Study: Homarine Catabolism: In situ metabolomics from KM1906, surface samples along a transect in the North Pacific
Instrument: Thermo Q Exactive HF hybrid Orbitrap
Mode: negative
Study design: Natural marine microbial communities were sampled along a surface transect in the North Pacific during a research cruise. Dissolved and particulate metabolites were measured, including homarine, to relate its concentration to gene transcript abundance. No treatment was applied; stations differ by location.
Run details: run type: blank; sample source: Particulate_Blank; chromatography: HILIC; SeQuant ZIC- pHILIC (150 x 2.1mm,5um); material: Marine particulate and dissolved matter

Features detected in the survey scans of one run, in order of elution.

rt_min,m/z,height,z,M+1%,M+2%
18.99,136.947,5.4e4,-,-,-
19.00,63.961,6.7e4,-,-,-
19.02,136.978,7.2e4,-,-,-
19.03,134.035,4.4e5,-,-,-
19.03,133.051,3.1e5,-,-,-
19.03,185.083,1.3e5,-,-,-
19.03,142.962,8.1e4,-,-,-
19.03,147.030,7.7e4,-,-,-
19.03,115.029,7.6e4,-,-,-
19.03,72.008,5.5e4,-,-,-
19.03,176.082,5.5e4,-,-,-
19.05,72.992,7.2e4,-,-,-
19.05,71.013,6.1e4,-,-,-
19.06,61.017,2.4e5,-,-,-
19.06,211.912,1.5e5,-,-,-
19.06,212.240,7.8e4,-,-,-
19.08,166.951,8.7e4,-,-,-
19.08,168.948,5.4e4,-,-,-
19.09,82.040,4.0e5,-,-,-
19.09,159.067,3.9e5,-,-,-
19.09,65.997,3.7e5,-,-,-
19.09,81.045,3.7e5,-,-,-
19.09,110.035,3.7e5,-,-,-
19.09,108.019,3.3e5,-,-,-
19.09,95.024,3.0e5,-,-,-
19.09,186.078,2.7e5,-,-,-
19.09,124.051,2.6e5,-,-,-
19.09,125.035,2.6e5,-,-,-
19.09,111.019,2.2e5,-,-,-
19.09,75.008,1.3e5,-,-,-
19.09,191.057,1.2e5,-,-,-
19.09,161.082,1.2e5,-,-,-
19.09,212.235,1.1e5,-,-,-
19.09,138.030,9.9e4,-,-,-
19.09,200.094,8.9e4,-,-,-
19.09,203.936,8.3e4,-,-,-
19.09,151.050,8.3e4,-,-,-
19.09,119.060,8.0e4,-,-,-
19.09,159.030,7.9e4,-,-,-
19.09,112.039,6.8e4,-,-,-
19.09,151.062,5.9e4,-,-,-
19.09,158.072,5.3e4,-,-,-
19.11,94.963,1.4e5,-,-,-
19.11,158.016,5.3e4,-,-,-
19.11,258.921,5.0e4,-,-,-
19.12,195.947,1.1e5,-,-,-
19.17,107.037,6.8e4,-,-,-
19.18,81.045,3.1e5,-,-,-
19.18,187.062,2.2e5,-,-,-
19.18,202.073,2.2e5,-,-,-
19.18,185.083,1.5e5,-,-,-
19.18,191.093,8.9e4,-,-,-
19.18,203.093,8.4e4,-,-,-
19.18,205.073,8.0e4,-,-,-
19.18,243.100,7.0e4,-,-,-
19.18,200.057,6.5e4,-,-,-
19.18,141.965,5.9e4,-,-,-
19.18,176.046,5.6e4,-,-,-
19.18,160.062,5.6e4,-,-,-
19.20,198.955,1.2e5,-,-,-
19.20,172.051,6.1e4,-,-,-
19.20,185.010,5.1e4,-,-,-
19.20,176.082,4.9e4,-,-,-
19.23,186.933,5.8e4,-,-,-
19.23,187.930,5.7e4,-,-,-
19.24,220.945,6.0e4,-,-,-
19.26,61.001,2.9e5,-,-,-
19.26,156.000,1.6e5,-,-,-
19.26,212.132,1.1e5,-,-,-
19.26,212.240,7.1e4,-,-,-
19.26,72.008,5.6e4,-,-,-
19.27,173.957,8.4e4,-,-,-
19.27,87.019,4.7e4,-,-,-
19.29,80.011,8.0e4,-,-,-
19.29,174.954,6.4e4,-,-,-
19.30,116.019,5.2e4,-,-,-
19.32,173.977,6.4e4,-,-,-
19.33,227.017,9.8e4,-,-,-
19.33,174.974,7.1e4,-,-,-
19.35,165.018,8.0e4,-,-,-
19.35,196.946,5.5e4,-,-,-
19.40,196.062,8.8e4,-,-,-
19.40,217.072,8.1e4,-,-,-
19.40,229.084,6.2e4,-,-,-
19.40,111.936,5.3e4,-,-,-
19.41,61.017,2.3e5,-,-,-
19.41,143.070,5.9e4,-,-,-
19.41,134.985,5.5e4,-,-,-
19.41,134.984,4.8e4,-,-,-
19.43,101.060,2.3e5,-,-,-
19.43,144.056,2.1e5,-,-,-
19.43,227.014,9.2e4,-,-,-
19.43,141.030,7.0e4,-,-,-
19.43,158.035,6.9e4,-,-,-
19.43,199.062,6.9e4,-,-,-
19.43,149.035,6.1e4,-,-,-
19.44,189.078,4.4e5,-,-,-
19.44,95.024,4.4e5,-,-,-
19.44,125.035,4.2e5,-,-,-
19.44,111.055,4.1e5,-,-,-
19.44,147.067,4.1e5,-,-,-
19.44,162.066,4.1e5,-,-,-
19.44,186.078,4.0e5,-,-,-
19.44,98.024,3.8e5,-,-,-
19.44,97.040,3.7e5,-,-,-
19.44,90.009,3.7e5,-,-,-
19.44,86.024,3.6e5,-,-,-
19.44,138.066,3.6e5,-,-,-
19.44,121.040,3.5e5,-,-,-
19.44,149.046,3.4e5,-,-,-
19.44,187.062,3.3e5,-,-,-
19.44,152.046,3.2e5,-,-,-
19.44,177.077,3.2e5,-,-,-
19.44,80.916,3.0e5,-,-,-
19.44,98.966,2.9e5,-,-,-
19.44,161.046,2.9e5,-,-,-
19.44,172.062,2.8e5,-,-,-
19.44,198.078,2.7e5,-,-,-
19.44,116.024,2.7e5,-,-,-
19.44,137.035,2.7e5,-,-,-
19.44,78.918,2.6e5,-,-,-
19.44,111.019,2.5e5,-,-,-
19.44,94.003,2.5e5,-,-,-
19.44,99.019,2.5e5,-,-,-
19.44,202.073,2.4e5,-,-,-
19.44,119.024,2.4e5,-,-,-
19.44,113.035,2.4e5,-,-,-
19.44,173.083,2.3e5,-,-,-
19.44,69.008,2.2e5,-,-,-
19.44,140.046,2.1e5,-,-,-
19.44,190.073,2.1e5,-,-,-
19.44,133.040,2.1e5,-,-,-
19.44,216.089,2.0e5,-,-,-
19.44,67.029,2.0e5,-,-,-
19.44,166.061,2.0e5,-,-,-
19.44,150.030,2.0e5,-,-,-
19.44,184.062,2.0e5,-,-,-
19.44,146.035,1.9e5,-,-,-
19.44,173.046,1.9e5,-,-,-
19.44,134.071,1.9e5,-,-,-
19.44,138.030,1.9e5,-,-,-
19.44,74.024,1.9e5,-,-,-
19.44,179.057,1.8e5,-,-,-
19.44,191.057,1.8e5,-,-,-
19.44,108.056,1.8e5,-,-,-
19.44,96.008,1.8e5,-,-,-
19.44,94.029,1.7e5,-,-,-
19.44,75.008,1.7e5,-,-,-
19.44,139.050,1.7e5,-,-,-
19.44,193.073,1.7e5,-,-,-
19.44,154.061,1.6e5,-,-,-
19.44,225.089,1.6e5,-,-,-
19.44,164.082,1.6e5,-,-,-
19.44,174.066,1.5e5,-,-,-
19.44,135.055,1.4e5,-,-,-
19.44,178.061,1.4e5,-,-,-
19.44,228.089,1.4e5,-,-,-
19.44,160.062,1.4e5,-,-,-
19.44,104.024,1.4e5,-,-,-
19.44,96.056,1.4e5,-,-,-
19.44,205.073,1.4e5,-,-,-
19.44,151.050,1.3e5,-,-,-
19.44,117.019,1.3e5,-,-,-
19.44,158.046,1.3e5,-,-,-
19.44,203.093,1.3e5,-,-,-
19.44,137.046,1.3e5,-,-,-
19.44,98.035,1.3e5,-,-,-
19.44,161.082,1.2e5,-,-,-
19.44,200.094,1.2e5,-,-,-
19.44,115.014,1.2e5,-,-,-
19.44,135.067,1.2e5,-,-,-
19.44,183.067,1.1e5,-,-,-
19.44,243.100,1.1e5,-,-,-
19.44,204.088,1.1e5,-,-,-
19.44,174.078,1.1e5,-,-,-
19.44,230.105,1.0e5,-,-,-
19.44,169.051,1.0e5,-,-,-
19.44,76.987,1.0e5,-,-,-
19.44,162.030,1.0e5,-,-,-
19.44,159.030,9.9e4,-,-,-
19.44,203.057,9.4e4,-,-,-
19.44,151.062,9.4e4,-,-,-
19.44,72.992,9.3e4,-,-,-
19.44,207.088,9.3e4,-,-,-
19.44,119.060,9.3e4,-,-,-
19.44,126.030,9.1e4,-,-,-
19.44,200.057,9.1e4,-,-,-
19.44,180.077,9.0e4,-,-,-
19.44,76.003,9.0e4,-,-,-
19.44,147.030,9.0e4,-,-,-
19.44,156.056,8.7e4,-,-,-
19.44,177.041,8.5e4,-,-,-
19.44,142.040,8.5e4,-,-,-
19.44,155.035,8.4e4,-,-,-
19.44,241.084,8.3e4,-,-,-
19.44,112.039,8.1e4,-,-,-
19.44,176.082,7.6e4,-,-,-
19.44,135.019,7.5e4,-,-,-
19.44,162.078,7.5e4,-,-,-
19.44,100.003,7.4e4,-,-,-
